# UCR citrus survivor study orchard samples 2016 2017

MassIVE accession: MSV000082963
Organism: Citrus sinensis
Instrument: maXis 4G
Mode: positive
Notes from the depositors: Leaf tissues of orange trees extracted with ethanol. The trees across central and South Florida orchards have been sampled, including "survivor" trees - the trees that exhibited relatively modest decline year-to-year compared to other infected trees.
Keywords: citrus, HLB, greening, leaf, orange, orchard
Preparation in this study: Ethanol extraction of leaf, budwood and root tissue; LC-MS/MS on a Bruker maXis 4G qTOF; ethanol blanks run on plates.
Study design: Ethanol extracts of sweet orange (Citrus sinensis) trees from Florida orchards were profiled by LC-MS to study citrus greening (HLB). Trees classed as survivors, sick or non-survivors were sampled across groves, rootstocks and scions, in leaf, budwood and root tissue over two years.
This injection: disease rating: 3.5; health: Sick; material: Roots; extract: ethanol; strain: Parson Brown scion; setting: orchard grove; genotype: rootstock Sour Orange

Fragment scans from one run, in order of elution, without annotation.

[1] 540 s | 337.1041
337.106 <100>
220.970 <16>
306.913 <15>
141.024 <13>
269.903 <12>
253.104 <11>
282.882 <11>
319.686 <11>
172.950 <10>
266.099 <10>
290.907 <10>
224.066 <10>
305.091 <10>
283.084 <9>

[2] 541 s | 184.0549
173.054 <100>
172.037 <84>
162.017 <78>
170.041 <69>
172.967 <62>
180.984 <51>
84.953 <49>
142.984 <47>
161.038 <47>
155.977 <45>
143.999 <42>
159.965 <42>
85.040 <40>
155.064 <40>

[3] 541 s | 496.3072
496.305 <100>
169.124 <35>
252.175 <30>
265.083 <21>
267.096 <12>
85.066 <11>
482.661 <10>
182.098 <10>
253.183 <9>
166.049 <9>
259.100 <9>
255.101 <8>
251.068 <8>
135.113 <7>

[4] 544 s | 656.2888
654.270 <100>
338.105 <37>
310.109 <36>
656.284 <29>
554.215 <13>
311.113 <9>
570.214 <8>
555.222 <7>
121.028 <7>
339.109 <6>
308.094 <5>
329.144 <5>
322.103 <4>
296.055 <4>

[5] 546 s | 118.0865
118.085 <100>
93.958 <11>
76.934 <3>

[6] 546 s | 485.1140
485.113 <100>
225.053 <7>
229.087 <6>
397.109 <4>
203.071 <4>
232.099 <4>
273.081 <4>
334.093 <4>
379.421 <4>
332.686 <4>
98.966 <3>
298.072 <3>
431.233 <3>
471.747 <3>

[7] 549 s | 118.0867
118.085 <100>
115.524 <12>
105.025 <11>

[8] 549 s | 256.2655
256.267 <100>
229.053 <62>
252.952 <25>
224.927 <14>
227.069 <13>
241.079 <9>
250.941 <9>
217.054 <9>
217.094 <9>
231.068 <9>
236.143 <9>
178.039 <8>
165.128 <8>
217.025 <8>

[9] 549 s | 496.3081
496.307 <100>
169.123 <50>
252.176 <15>
85.065 <14>
250.160 <13>
121.032 <8>
334.173 <8>
251.166 <8>
206.162 <7>
265.083 <7>
196.108 <6>
464.298 <6>
236.141 <5>
280.084 <5>

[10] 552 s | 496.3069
496.307 <100>
169.123 <92>
252.177 <79>
196.113 <22>
85.065 <17>
187.074 <16>
166.053 <12>
170.127 <12>
181.086 <11>
298.184 <11>
121.034 <10>
369.390 <9>
253.178 <8>
266.091 <8>

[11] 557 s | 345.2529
183.113 <100>
345.249 <24>
308.099 <16>
184.118 <8>
317.101 <3>
81.031 <3>
277.095 <3>
299.095 <3>
183.047 <3>
243.178 <2>
290.083 <2>
323.340 <2>
275.053 <2>
287.160 <2>

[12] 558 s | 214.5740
212.070 <100>
203.069 <61>
144.003 <29>
161.036 <23>
193.053 <22>
188.043 <22>
204.059 <18>
164.986 <17>
185.055 <17>
174.037 <15>
212.039 <15>
192.973 <15>
170.038 <14>
173.062 <14>

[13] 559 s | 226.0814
149.012 <100>
212.136 <89>
175.039 <52>
214.062 <39>
131.000 <37>
203.067 <35>
167.023 <29>
185.058 <26>
203.135 <24>
158.072 <23>
187.044 <23>
109.101 <22>
159.044 <21>
215.071 <21>

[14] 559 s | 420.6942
341.123 <100>
332.118 <49>
350.129 <35>
359.133 <9>
419.161 <9>
343.182 <6>
351.134 <5>
265.084 <5>
375.156 <5>
313.142 <4>
333.109 <4>
342.124 <4>
353.128 <3>
335.674 <3>

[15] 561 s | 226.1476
212.136 <100>
167.024 <55>
175.040 <34>
85.100 <31>
213.058 <30>
131.003 <28>
149.012 <27>
203.130 <24>
187.042 <22>
187.078 <19>
90.973 <16>
131.055 <15>
197.049 <15>
194.125 <14>

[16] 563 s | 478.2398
250.160 <100>
252.175 <83>
196.112 <56>
478.236 <40>
181.088 <32>
251.067 <31>
253.173 <20>
316.207 <18>
251.166 <17>
234.130 <13>
168.081 <13>
222.123 <12>
166.009 <12>
424.198 <11>

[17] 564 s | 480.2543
252.175 <100>
196.111 <45>
251.069 <40>
253.180 <30>
480.252 <30>
181.091 <20>
424.196 <15>
250.158 <13>
213.053 <12>
197.115 <11>
356.128 <11>
252.072 <9>
468.144 <9>
184.111 <8>

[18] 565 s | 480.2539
252.173 <100>
251.068 <56>
196.115 <48>
478.326 <41>
253.182 <32>
343.129 <29>
424.198 <26>
175.040 <25>
184.109 <20>
252.281 <20>
432.822 <19>
252.073 <19>
161.131 <18>
167.037 <18>

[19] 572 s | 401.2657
401.261 <100>
373.980 <11>
399.310 <11>
380.940 <11>
189.054 <10>
193.049 <10>
351.024 <10>
145.104 <9>
179.178 <9>
211.082 <9>
300.211 <8>
149.017 <7>
213.063 <7>
380.222 <7>

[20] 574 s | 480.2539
252.174 <100>
424.189 <46>
251.068 <39>
196.113 <38>
480.256 <32>
253.179 <27>
425.195 <17>
269.076 <16>
184.108 <14>
213.057 <11>
197.117 <11>
181.088 <11>
318.223 <8>
180.081 <7>

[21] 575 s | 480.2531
252.177 <100>
480.256 <80>
251.068 <62>
424.192 <53>
196.114 <35>
253.179 <31>
181.088 <23>
425.192 <22>
318.223 <20>
477.336 <10>
213.055 <9>
269.081 <8>
184.114 <8>
229.092 <8>

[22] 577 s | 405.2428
405.241 <100>
243.104 <62>
189.053 <55>
255.100 <50>
269.116 <21>
203.069 <16>
163.148 <16>
149.133 <13>
349.177 <13>
131.050 <10>
161.135 <10>
257.116 <10>
297.145 <9>
283.132 <9>

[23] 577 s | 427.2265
427.226 <100>
425.377 <15>
229.095 <10>
215.182 <10>
83.050 <8>
255.211 <8>
402.979 <8>
379.327 <8>
371.360 <7>
287.228 <7>
398.240 <7>
390.853 <6>
261.095 <6>
291.884 <6>

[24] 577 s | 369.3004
369.296 <100>
284.966 <11>
266.063 <10>
134.037 <10>
347.069 <9>
246.127 <8>
347.006 <8>
349.136 <8>
349.916 <8>
338.890 <8>
354.779 <8>
366.035 <8>
329.870 <8>
324.879 <7>

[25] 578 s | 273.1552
134.061 <100>
192.085 <63>
218.116 <31>
107.085 <23>
273.153 <21>
135.065 <13>
121.030 <13>
187.078 <12>
163.148 <12>
166.048 <10>
145.069 <10>
184.090 <10>
161.098 <9>
93.068 <9>

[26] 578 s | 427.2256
427.225 <100>
425.376 <32>
269.227 <15>
407.374 <11>
332.896 <10>
83.087 <9>
215.182 <9>
149.145 <7>
175.149 <7>
325.283 <7>
340.354 <6>
288.231 <6>
237.302 <6>
425.299 <6>

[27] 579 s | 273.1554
134.060 <100>
218.119 <26>
192.085 <24>
163.151 <17>
107.085 <16>
273.157 <14>
151.061 <9>
166.051 <8>
121.029 <8>
161.133 <8>
264.146 <6>
135.064 <6>
79.053 <4>
152.075 <4>

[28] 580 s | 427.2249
427.224 <100>
425.288 <26>
425.382 <26>
137.132 <17>
161.135 <14>
352.189 <11>
408.372 <11>
247.187 <9>
215.184 <8>
360.374 <8>
399.191 <8>
119.082 <7>
212.140 <7>
95.084 <7>

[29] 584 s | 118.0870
118.087 <100>
116.972 <19>
117.028 <9>
117.073 <6>
117.978 <5>
117.963 <3>

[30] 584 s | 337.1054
337.107 <100>
317.242 <21>
310.343 <17>
194.959 <16>
93.073 <15>
276.987 <15>
325.665 <15>
329.973 <13>
286.129 <12>
306.890 <11>
296.124 <11>
275.954 <10>
308.894 <10>
326.918 <10>
